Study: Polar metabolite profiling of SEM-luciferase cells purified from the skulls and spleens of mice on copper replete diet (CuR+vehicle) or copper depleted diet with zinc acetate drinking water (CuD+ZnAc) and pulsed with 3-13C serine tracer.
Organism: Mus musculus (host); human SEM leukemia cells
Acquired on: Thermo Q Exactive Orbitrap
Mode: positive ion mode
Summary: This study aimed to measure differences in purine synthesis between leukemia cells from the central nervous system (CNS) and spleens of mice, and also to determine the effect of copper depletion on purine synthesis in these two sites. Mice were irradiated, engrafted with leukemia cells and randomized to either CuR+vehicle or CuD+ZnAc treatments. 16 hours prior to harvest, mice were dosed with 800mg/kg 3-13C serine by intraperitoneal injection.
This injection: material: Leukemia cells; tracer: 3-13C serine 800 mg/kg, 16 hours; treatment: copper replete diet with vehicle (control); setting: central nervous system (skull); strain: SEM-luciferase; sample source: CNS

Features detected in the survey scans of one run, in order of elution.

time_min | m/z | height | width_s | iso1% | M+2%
11.04 | 705.906 | 9.2e5 | 23 | - | -
11.04 | 706.479 | 9.1e5 | 22 | - | -
11.04 | 484.247 | 8.6e5 | 18 | 29 | -
11.04 | 262.132 | 8.0e5 | 14 | - | -
11.04 | 327.066 | 7.5e5 | 13 | - | -
11.04 | 823.565 | 6.2e5 | 17 | - | -
11.04 | 988.491 | 5.2e5 | 5 | - | -
11.04 | 350.139 | 5.1e5 | 13 | - | -
11.04 | 823.898 | 4.1e5 | 24 | - | -
11.04 | 766.668 | 3.4e5 | 28 | - | -
11.04 | 306.090 | 3.1e5 | 13 | - | -
11.04 | 830.644 | 3.1e5 | 39 | - | -
11.04 | 766.976 | 2.1e5 | 37 | - | -
11.04 | 618.666 | 1.6e5 | 15 | - | -
11.04 | 104.110 | 1.6e5 | 27 | - | -
11.04 | 315.068 | 1.5e5 | 40 | - | -
11.04 | 987.690 | 1.5e5 | 24 | - | -
11.04 | 566.993 | 1.5e5 | 9 | - | -
11.04 | 442.074 | 1.4e5 | 12 | - | -
11.04 | 391.163 | 1.4e5 | 13 | - | -
11.04 | 205.189 | 1.3e5 | 59 | - | -
11.04 | 133.079 | 1.2e5 | 47 | - | -
11.06 | 290.136 | 9.0e5 | 14 | 15 | -
11.06 | 284.043 | 8.7e5 | 16 | - | -
11.06 | 706.336 | 8.6e5 | 27 | - | -
11.06 | 545.011 | 6.3e5 | 13 | - | -
11.06 | 263.080 | 4.1e5 | 13 | - | -
11.06 | 706.622 | 4.0e5 | 34 | - | -
11.06 | 988.090 | 3.8e5 | 24 | - | -
11.06 | 382.011 | 3.7e5 | 15 | - | -
11.06 | 708.481 | 2.7e5 | 42 | - | -
11.06 | 343.038 | 1.9e5 | 12 | - | -
11.06 | 266.035 | 1.4e5 | 10 | - | -
11.08 | 112.050 | 9.6e5 | 16 | - | -
11.08 | 205.033 | 1.5e5 | 37 | - | -
11.08 | 441.955 | 1.4e5 | 10 | - | -
11.08 | 115.050 | 1.3e5 | 24 | - | -
11.10 | 286.239 | 4.9e5 | 264 | - | -
11.10 | 766.514 | 3.8e5 | 14 | - | -
11.10 | 766.746 | 3.4e5 | 38 | - | -
11.10 | 447.963 | 2.1e5 | 15 | - | -
11.10 | 906.164 | 1.5e5 | 10 | - | -
11.10 | 948.183 | 1.2e5 | 10 | - | -
11.12 | 426.986 | 2.5e5 | 12 | - | -
11.12 | 462.168 | 1.9e5 | 13 | - | -
11.12 | 988.691 | 1.9e5 | 29 | - | -
11.14 | 192.049 | 4.0e5 | 14 | - | -
11.14 | 766.591 | 2.7e5 | 18 | - | -
11.14 | 306.081 | 2.3e5 | 13 | - | -
11.14 | 830.894 | 1.3e5 | 6 | - | -
11.14 | 181.060 | 1.2e5 | 185 | - | -
11.16 | 292.104 | 1.6e5 | 7 | - | -
11.16 | 767.054 | 1.6e5 | 12 | - | -
11.16 | 289.239 | 1.2e5 | 14 | - | -
11.18 | 269.100 | 5.2e5 | 180 | 22 | -
11.18 | 261.029 | 2.7e5 | 14 | - | -
11.20 | 249.066 | 5.4e5 | 12 | - | -
11.20 | 291.073 | 4.1e5 | 13 | - | -
11.20 | 645.097 | 3.5e5 | 13 | - | -
11.20 | 712.118 | 3.4e5 | 23 | - | -
11.20 | 711.974 | 2.8e5 | 58 | - | -
11.20 | 313.053 | 2.3e5 | 12 | - | -
11.20 | 290.088 | 1.9e5 | 14 | - | -
11.20 | 165.087 | 1.9e5 | 61 | - | -
11.20 | 766.436 | 1.4e5 | 9 | - | -
11.20 | 354.971 | 1.4e5 | 36 | - | -
11.20 | 261.061 | 1.2e5 | 50 | - | -
11.20 | 457.294 | 1.2e5 | 31 | - | -
11.20 | 193.001 | 1.2e5 | 17 | - | -
11.22 | 344.092 | 2.6e5 | 16 | - | -
11.22 | 620.039 | 1.4e5 | 14 | - | -
11.22 | 340.012 | 1.3e5 | 14 | - | -
11.28 | 994.085 | 6.3e5 | 25 | - | -
11.28 | 870.280 | 3.6e5 | 23 | 36 | -
11.28 | 905.982 | 1.9e5 | 22 | - | -
11.28 | 419.059 | 1.4e5 | 42 | - | -
11.28 | 158.044 | 1.4e5 | 29 | - | -
11.31 | 768.048 | 3.3e5 | 15 | - | -
11.31 | 906.072 | 2.8e5 | 9 | - | -
11.31 | 830.308 | 2.4e5 | 6 | - | -
11.31 | 199.143 | 1.2e5 | 5 | - | -
11.31 | 468.360 | 1.2e5 | 14 | - | -
11.31 | 82.899 | 1.2e5 | 6 | - | -
11.33 | 994.486 | 2.3e5 | 28 | - | -
11.33 | 160.180 | 1.2e5 | 21 | - | -
11.35 | 827.891 | 1.6e6 | 57 | - | -
11.35 | 993.282 | 7.9e5 | 25 | - | -
11.35 | 207.107 | 1.7e5 | 14 | - | -
11.37 | 203.138 | 2.2e5 | 14 | - | -
11.37 | 130.086 | 1.8e5 | 37 | - | -
11.39 | 117.113 | 3.1e5 | 17 | - | -
11.41 | 993.684 | 1.0e6 | 34 | - | -
11.41 | 710.617 | 7.5e5 | 35 | - | -
11.41 | 221.146 | 7.0e5 | 16 | - | -
11.41 | 467.968 | 6.5e5 | 15 | - | -
11.41 | 612.037 | 2.0e5 | 15 | - | -
11.41 | 829.225 | 1.8e5 | 14 | - | -
11.41 | 310.099 | 1.5e5 | 95 | - | -
11.41 | 240.239 | 1.4e5 | 230 | - | -
11.41 | 829.393 | 1.2e5 | 12 | - | -
11.41 | 358.081 | 1.2e5 | 15 | - | -
11.43 | 993.483 | 9.0e5 | 46 | - | -
11.43 | 320.095 | 4.0e5 | 10 | - | -
11.43 | 993.082 | 3.5e5 | 35 | - | -
11.43 | 994.285 | 3.5e5 | 24 | - | -
11.43 | 158.128 | 3.1e5 | 18 | - | -
11.43 | 711.832 | 2.3e5 | 14 | - | -
11.45 | 828.727 | 7.1e5 | 23 | - | -
11.45 | 366.048 | 2.2e5 | 21 | - | -
11.45 | 703.471 | 1.4e5 | 7 | - | -
11.47 | 828.393 | 1.5e6 | 53 | - | -
11.47 | 993.884 | 8.3e5 | 30 | - | -
11.47 | 204.146 | 6.4e5 | 17 | - | -
11.47 | 247.160 | 1.2e5 | 47 | - | -
11.47 | 210.074 | 1.2e5 | 18 | - | -
11.47 | 220.000 | 1.2e5 | 13 | - | -
11.47 | 255.200 | 1.2e5 | 18 | - | -
11.49 | 710.474 | 1.5e6 | 43 | - | -
11.49 | 428.059 | 1.4e6 | 16 | 15 | -
11.49 | 277.094 | 8.6e5 | 12 | 10 | -
11.49 | 635.107 | 7.6e5 | 10 | 32 | -
11.49 | 264.046 | 3.5e5 | 24 | - | -
11.49 | 427.062 | 3.3e5 | 16 | - | -
11.49 | 830.393 | 3.2e5 | 30 | 84 | -
11.49 | 259.085 | 2.9e5 | 10 | - | -
11.49 | 203.139 | 2.8e5 | 18 | - | -
11.49 | 844.555 | 2.0e5 | 27 | 86 | -
11.49 | 711.186 | 1.7e5 | 29 | - | -
11.49 | 168.989 | 1.3e5 | 10 | - | -
11.51 | 621.159 | 1.5e6 | 36 | 71 | -
11.51 | 307.072 | 9.3e5 | 13 | - | -
11.51 | 827.724 | 6.9e5 | 55 | - | -
11.51 | 410.051 | 5.7e5 | 17 | 16 | -
11.51 | 828.894 | 4.3e5 | 18 | - | -
11.51 | 766.668 | 3.2e5 | 13 | - | -
11.51 | 308.080 | 3.1e5 | 13 | - | -
11.51 | 409.055 | 1.6e5 | 14 | - | -
11.51 | 433.014 | 1.4e5 | 13 | - | -
11.51 | 733.075 | 1.4e5 | 9 | - | -
11.51 | 156.149 | 1.3e5 | 53 | - | -
11.51 | 131.085 | 1.2e5 | 29 | - | -
11.51 | 256.169 | 1.2e5 | 16 | - | -
11.51 | 340.012 | 1.2e5 | 9 | - | -
11.53 | 711.093 | 5.3e5 | 10 | 27 | -
11.53 | 723.753 | 2.2e5 | 17 | - | -
11.53 | 278.077 | 1.2e5 | 9 | - | -
11.55 | 319.063 | 2.0e5 | 15 | - | -
11.55 | 454.071 | 1.3e5 | 8 | - | -
11.55 | 230.170 | 1.2e5 | 13 | - | -
11.56 | 248.070 | 8.5e5 | 12 | - | -
11.56 | 307.573 | 3.0e5 | 15 | - | -
11.56 | 232.077 | 2.2e5 | 17 | - | -
11.56 | 264.083 | 2.1e5 | 14 | - | -
11.56 | 230.061 | 1.8e5 | 8 | - | -
11.56 | 766.439 | 1.6e5 | 8 | - | -
11.58 | 142.938 | 2.5e5 | 12 | - | -
11.58 | 306.081 | 1.8e5 | 10 | - | -
11.58 | 844.221 | 1.7e5 | 12 | 150 | -
11.58 | 70.065 | 1.7e5 | 36 | - | -
11.58 | 106.049 | 1.2e5 | 16 | - | -
11.60 | 215.079 | 8.7e5 | 12 | - | -
11.60 | 312.027 | 3.1e5 | 14 | - | -
11.60 | 301.141 | 2.4e5 | 25 | - | -
11.60 | 766.975 | 2.4e5 | 14 | - | -
11.60 | 723.897 | 2.4e5 | 18 | - | -
11.60 | 285.060 | 1.8e5 | 9 | - | -
11.60 | 271.046 | 1.6e5 | 6 | - | -
11.60 | 158.117 | 1.4e5 | 39 | - | -
11.60 | 350.056 | 1.2e5 | 20 | - | -
11.60 | 117.073 | 1.2e5 | 81 | - | -
11.62 | 249.066 | 1.4e6 | 13 | 11 | -
11.62 | 245.071 | 7.0e5 | 14 | - | -
11.62 | 844.387 | 2.0e5 | 16 | - | -
11.64 | 375.205 | 1.8e5 | 13 | - | -
11.64 | 143.039 | 1.7e5 | 60 | - | -
11.66 | 621.034 | 6.2e5 | 31 | 45 | -
11.66 | 335.047 | 1.5e5 | 20 | - | -
11.66 | 389.013 | 1.2e5 | 21 | - | -
11.66 | 354.971 | 1.2e5 | 23 | - | -
11.68 | 710.760 | 4.7e5 | 30 | - | -
11.68 | 222.109 | 1.6e5 | 77 | - | -
11.68 | 623.159 | 1.3e5 | 18 | - | -
11.70 | 317.037 | 8.0e5 | 21 | - | -
11.70 | 830.559 | 4.4e5 | 28 | - | -
11.70 | 712.473 | 3.5e5 | 15 | - | -
11.70 | 766.899 | 3.1e5 | 14 | - | -
11.70 | 259.014 | 3.1e5 | 14 | - | -
11.70 | 297.123 | 1.4e5 | 18 | - | -
11.70 | 520.938 | 1.3e5 | 8 | - | -
11.72 | 498.973 | 1.3e6 | 14 | 13 | -
11.72 | 709.615 | 1.2e6 | 43 | - | -
11.72 | 384.058 | 8.3e5 | 16 | - | -
11.72 | 625.961 | 8.1e5 | 13 | - | -
11.72 | 565.948 | 4.8e5 | 13 | - | -
11.72 | 712.044 | 4.4e5 | 42 | - | -
11.72 | 968.920 | 4.3e5 | 12 | - | -
11.72 | 528.908 | 3.2e5 | 22 | - | -
11.72 | 325.029 | 2.5e5 | 18 | - | -
11.72 | 330.993 | 2.1e5 | 13 | - | -
11.72 | 416.964 | 1.9e5 | 10 | - | -
